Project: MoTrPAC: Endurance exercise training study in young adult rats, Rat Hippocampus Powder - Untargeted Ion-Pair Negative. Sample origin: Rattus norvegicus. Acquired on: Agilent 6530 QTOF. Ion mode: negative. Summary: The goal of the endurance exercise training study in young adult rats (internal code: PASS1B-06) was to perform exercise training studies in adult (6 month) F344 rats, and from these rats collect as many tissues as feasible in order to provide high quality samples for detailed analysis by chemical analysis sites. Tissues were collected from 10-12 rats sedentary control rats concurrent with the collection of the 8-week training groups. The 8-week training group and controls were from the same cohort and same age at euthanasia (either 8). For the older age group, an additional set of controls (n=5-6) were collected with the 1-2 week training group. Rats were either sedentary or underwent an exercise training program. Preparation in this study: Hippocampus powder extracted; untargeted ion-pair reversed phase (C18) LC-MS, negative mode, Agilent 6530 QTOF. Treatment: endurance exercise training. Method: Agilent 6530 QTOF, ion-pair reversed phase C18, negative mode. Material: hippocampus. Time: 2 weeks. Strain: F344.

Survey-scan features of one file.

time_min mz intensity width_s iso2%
7.71 59.015 1.6e3 19 -
7.71 608.116 1.4e3 6 -
7.71 889.037 1.1e3 5 -
7.71 609.014 1.0e3 5 -
7.71 496.191 9.6e2 11 -
7.71 417.013 9.4e2 9 -
7.71 793.032 8.8e2 5 -
7.73 541.033 3.6e3 8 -
7.73 445.012 2.2e3 9 -
7.73 585.042 1.9e3 6 -
7.73 527.011 1.8e3 10 -
7.73 423.027 1.5e3 7 -
7.73 584.995 1.2e3 6 -
7.75 602.999 1.6e3 13 -
7.75 993.044 1.3e3 6 -
7.75 1015.024 1.2e3 5 -
7.75 823.045 1.2e3 8 -
7.75 630.972 9.8e2 7 -
7.75 548.975 9.6e2 7 -
7.75 563.059 9.0e2 4 -
7.76 711.034 2.2e3 4 -
7.76 733.015 2.1e3 5 -
7.76 642.981 2.1e3 6 -
7.76 548.097 1.7e3 7 -
7.76 924.991 1.4e3 5 -
7.76 1089.988 1.3e3 11 -
7.76 570.077 9.6e2 5 -
7.78 621.001 3.6e3 5 -
7.78 168.991 2.5e3 9 -
7.78 903.010 1.8e3 6 -
7.78 834.960 1.2e3 7 -
7.78 535.980 1.1e3 5 -
7.80 530.971 3.3e3 5 -
7.80 96.970 2.8e3 8 -
7.80 360.972 2.8e3 7 -
7.80 552.953 2.2e3 5 -
7.80 472.986 1.3e3 6 -
7.80 722.951 1.2e3 6 -
7.80 570.955 1.1e3 7 -
7.80 512.968 9.5e2 14 -
7.81 812.981 1.4e3 8 -
7.83 775.038 3.4e3 8 -
7.83 706.989 2.7e3 9 -
7.83 865.071 1.3e3 7 -
7.83 1137.018 1.3e3 7 -
7.83 887.050 1.0e3 8 -
7.83 702.135 1.0e3 5 -
7.83 445.949 9.7e2 5 -
7.85 1121.054 2.1e3 7 -
7.85 967.017 1.5e3 6 -
7.85 989.001 1.5e3 6 -
7.85 634.966 1.0e3 8 -
7.85 627.020 9.2e2 6 -
7.85 826.948 9.0e2 6 -
7.86 268.916 3.8e3 11 -
7.86 1031.026 2.8e3 7 -
7.86 951.058 2.7e3 7 -
7.86 420.999 2.6e3 8 -
7.86 797.021 2.3e3 8 -
7.86 1053.005 2.2e3 8 -
7.86 536.989 1.7e3 7 -
7.86 876.990 1.6e3 6 -
7.86 945.038 1.5e3 5 -
7.86 553.045 1.5e3 8 -
7.86 449.058 1.4e3 7 -
7.86 78.960 1.3e3 7 -
7.86 178.884 1.2e3 13 -
7.86 804.967 1.1e3 6 -
7.86 939.988 9.4e2 9 -
7.86 1158.998 9.1e2 7 -
7.88 1185.059 3.7e3 6 27
7.88 929.075 3.7e3 7 24
7.88 511.037 3.7e3 7 -
7.88 1163.078 3.6e3 6 -
7.88 422.954 3.3e3 7 -
7.88 691.027 2.7e3 6 -
7.88 1009.043 2.6e3 7 -
7.88 599.987 2.2e3 8 -
7.88 1143.034 1.7e3 6 -
7.88 946.010 1.5e3 7 -
7.88 855.010 1.4e3 6 -
7.88 429.988 1.2e3 8 -
7.88 423.969 1.2e3 8 -
7.88 748.006 1.1e3 6 -
7.88 1046.989 9.4e2 6 -
7.88 442.983 8.6e2 7 -
7.89 754.023 2.6e3 7 -
7.89 767.021 1.6e3 8 -
7.89 503.000 1.4e3 7 -
7.89 492.983 1.4e3 6 -
7.89 789.002 1.3e3 5 -
7.89 958.997 1.1e3 7 -
7.89 1100.046 1.1e3 4 -
7.89 961.958 1.0e3 6 -
7.89 769.985 9.8e2 5 -
7.89 700.153 9.1e2 6 -
7.91 1113.039 1.2e3 7 -
7.91 524.981 1.0e3 8 -
7.91 1036.031 9.7e2 6 -
7.93 791.964 9.5e2 8 -
